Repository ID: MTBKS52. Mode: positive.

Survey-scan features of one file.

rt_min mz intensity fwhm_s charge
0.70 382.911 1.3e2 3 -
0.70 128.024 1.3e2 4 -
0.70 114.993 1.2e2 4 -
0.70 671.793 1.2e2 3 -
0.70 151.037 1.1e2 5 -
0.70 268.939 8.2e1 3 -
0.71 110.005 7.6e2 3 -
0.71 223.984 3.8e2 4 -
0.71 182.961 3.0e2 4 -
0.71 111.014 2.9e2 5 -
0.71 140.964 2.8e2 4 -
0.71 112.010 2.6e2 4 -
0.71 213.913 2.3e2 4 -
0.71 254.936 2.3e2 4 -
0.71 200.971 2.1e2 4 -
0.71 224.986 1.3e2 2 -
0.71 225.983 1.2e2 4 -
0.71 638.840 1.1e2 3 -
0.71 184.961 1.1e2 3 -
0.71 639.839 1.1e2 3 -
0.71 413.864 1.1e2 4 -
0.71 183.962 9.8e1 4 -
0.71 670.792 9.7e1 3 -
0.71 202.970 8.0e1 4 -
0.71 201.972 7.7e1 3 -
0.72 112.972 1.1e2 5 -
0.72 214.915 7.9e1 3 -
0.72 255.935 7.9e1 3 -
0.77 528.723 1.2e2 3 -
0.77 694.629 1.1e2 3 -
0.77 778.589 9.2e1 2 -
0.77 946.492 9.1e1 2 -
0.77 1032.441 7.9e1 2 -
0.77 864.533 6.8e1 3 -
0.78 626.651 2.9e2 3 -
0.78 526.728 2.4e2 3 -
0.78 712.603 2.1e2 3 -
0.78 1046.412 2.1e2 4 1
0.78 1132.366 1.9e2 3 -
0.78 1216.313 1.7e2 3 1
0.78 966.455 1.3e2 3 -
0.78 862.529 9.7e1 4 -
0.78 1005.440 9.5e1 2 -
0.78 948.486 9.1e1 3 -
0.78 1089.393 9.0e1 3 -
0.78 1124.389 6.9e1 3 -
0.78 921.476 6.0e1 2 -
0.79 542.694 1.8e3 4 1
0.79 458.741 1.4e3 3 -
0.79 460.742 6.9e2 4 -
0.79 716.562 3.1e2 2 -
0.79 794.558 3.0e2 3 -
0.79 546.696 2.7e2 5 -
0.79 878.511 2.6e2 3 -
0.79 964.459 2.5e2 3 -
0.79 962.460 2.4e2 2 -
0.79 124.927 2.4e2 4 -
0.79 718.562 2.3e2 3 -
0.79 628.649 2.2e2 3 -
0.79 1052.380 1.9e2 3 -
0.79 442.774 1.8e2 3 -
0.79 1130.368 1.7e2 3 -
0.79 802.514 1.6e2 2 -
0.79 294.836 1.6e2 3 -
0.79 1136.328 1.6e2 2 -
0.79 1134.359 1.4e2 2 -
0.79 274.865 1.3e2 3 -
0.79 1298.269 9.5e1 2 -
0.79 1386.213 9.3e1 3 -
0.79 1007.432 8.8e1 4 -
0.79 1009.414 8.5e1 2 -
0.79 1382.231 8.2e1 2 -
0.79 1466.176 7.3e1 3 -
0.79 1084.386 6.3e1 2 -
0.79 290.834 3.1e3 3 -
0.79 206.876 1.8e3 2 -
0.79 292.836 1.1e3 3 -
0.79 122.925 1.0e3 4 -
0.79 208.881 6.2e2 4 -
0.79 632.611 2.9e2 2 -
0.79 374.791 2.7e2 3 -
0.79 380.750 2.7e2 2 -
0.79 291.843 1.7e2 3 -
0.79 1176.325 9.7e1 2 -
0.79 207.890 8.4e1 3 -
0.79 924.463 7.8e1 3 -
0.79 720.566 6.3e1 4 -
0.80 952.456 6.2e1 3 -
0.81 214.845 1.0e2 4 -
0.82 348.763 1.4e2 3 -
0.83 174.894 2.0e2 4 -
0.83 134.049 9.3e1 3 -
0.84 184.072 1.4e2 3 -
0.85 258.104 1.9e2 4 -
0.85 148.058 6.1e2 4 1
0.85 130.050 4.5e2 3 1
0.85 104.075 1.6e2 3 -
0.85 102.060 1.4e2 4 -
0.86 147.077 2.6e2 4 -
0.86 215.016 1.5e2 4 -
0.88 219.024 1.3e2 4 -
0.89 564.181 6.8e1 2 -
0.91 293.050 8.3e2 2 -
0.91 263.009 4.5e2 9 -
0.92 116.073 3.7e2 2 1
0.92 516.976 1.0e2 2 -
0.92 161.094 6.1e1 6 -
0.94 543.095 1.2e3 2 1
0.94 382.060 9.0e2 6 -
0.94 383.059 7.1e2 5 1
0.94 363.053 1.7e2 2 -
0.94 685.197 1.4e2 2 -
0.94 1065.236 1.4e2 4 1
0.94 326.106 8.4e1 4 -
0.95 325.097 6.3e2 2 -
0.95 343.109 3.1e2 2 -
0.95 127.042 3.0e2 3 -
0.95 145.052 2.0e2 3 -
0.95 361.120 1.2e2 2 -
0.95 277.100 1.2e2 4 -
0.95 163.061 1.1e2 4 -
0.95 523.152 1.1e2 2 -
0.95 123.059 1.1e2 2 -
0.95 783.159 9.4e1 3 -
0.95 489.169 8.2e1 4 -
0.95 900.134 6.7e1 2 -
0.96 348.055 7.0e2 3 -
0.96 276.111 2.9e2 3 -
0.96 712.145 1.1e2 3 2
0.96 576.056 9.4e1 5 -
0.96 261.029 8.9e1 2 -
0.96 484.089 8.8e1 2 -
0.96 514.097 7.2e1 3 -
0.96 541.102 6.9e1 3 2
0.96 279.042 6.8e1 3 -
0.96 885.175 6.5e1 4 -
0.96 723.146 3.4e2 4 1
0.96 738.103 2.0e2 4 1
0.96 365.090 1.9e2 4 -
0.96 476.130 1.2e2 3 -
0.96 576.065 1.1e2 3 -
0.96 739.099 1.0e2 5 -
0.96 558.055 6.2e1 3 -
0.97 396.019 7.4e1 5 -
0.98 859.065 7.8e1 3 -
1.00 516.976 8.1e1 4 -
1.29 118.091 8.5e1 4 -
1.30 348.054 8.3e2 3 -
1.30 277.025 9.7e1 4 -
1.30 146.095 6.0e1 2 -
1.31 364.054 6.4e1 4 -
1.32 161.095 7.8e1 3 -
1.34 185.007 1.7e2 6 -
1.44 150.062 1.1e2 5 -
1.44 133.034 6.5e1 6 -
1.48 169.013 1.9e2 3 1
1.48 242.984 1.5e2 4 -
1.48 143.036 7.0e1 4 -
1.48 113.027 6.6e1 3 -
1.49 242.986 1.1e2 5 -
1.50 337.075 4.2e2 3 1
1.50 393.965 1.8e2 3 -
1.50 437.955 1.7e2 3 -
1.50 139.006 1.6e2 3 -
1.50 337.580 1.4e2 5 -
1.50 673.132 7.5e1 3 -
1.51 129.022 1.7e2 4 -
1.51 438.957 1.6e2 3 -
1.51 322.074 7.3e1 7 -
1.51 348.054 7.3e1 5 -
1.71 141.963 6.2e1 23 -
1.81 130.055 8.4e1 9 -
1.82 322.071 2.3e2 4 2
1.82 643.127 1.1e2 3 -
1.82 330.047 7.5e1 4 -
1.84 113.039 9.1e1 3 -
1.88 613.122 1.7e2 3 -
1.89 182.079 4.6e2 3 1
1.89 165.054 3.0e2 3 -
1.89 307.068 2.7e2 4 2
1.89 136.079 1.6e2 3 1
1.89 484.091 8.7e1 2 -
1.89 123.049 6.3e1 3 -
1.89 101.028 1.4e2 3 -
1.89 346.045 1.4e2 3 -
1.96 348.057 2.6e2 3 -
1.96 132.104 2.0e2 3 -
1.99 136.064 2.4e2 3 -
2.05 152.060 1.3e2 3 -
2.06 132.103 2.7e2 3 1
2.12 334.151 6.8e1 4 -
2.17 229.150 7.4e1 3 -
2.18 141.963 6.7e1 23 -
2.55 166.083 5.2e2 3 -
2.55 120.083 3.8e2 3 1
2.56 167.090 7.5e1 2 -
2.65 384.098 1.0e2 2 -
2.72 220.115 2.1e2 3 -
2.73 219.132 8.2e1 2 -
2.78 219.047 1.2e2 2 -
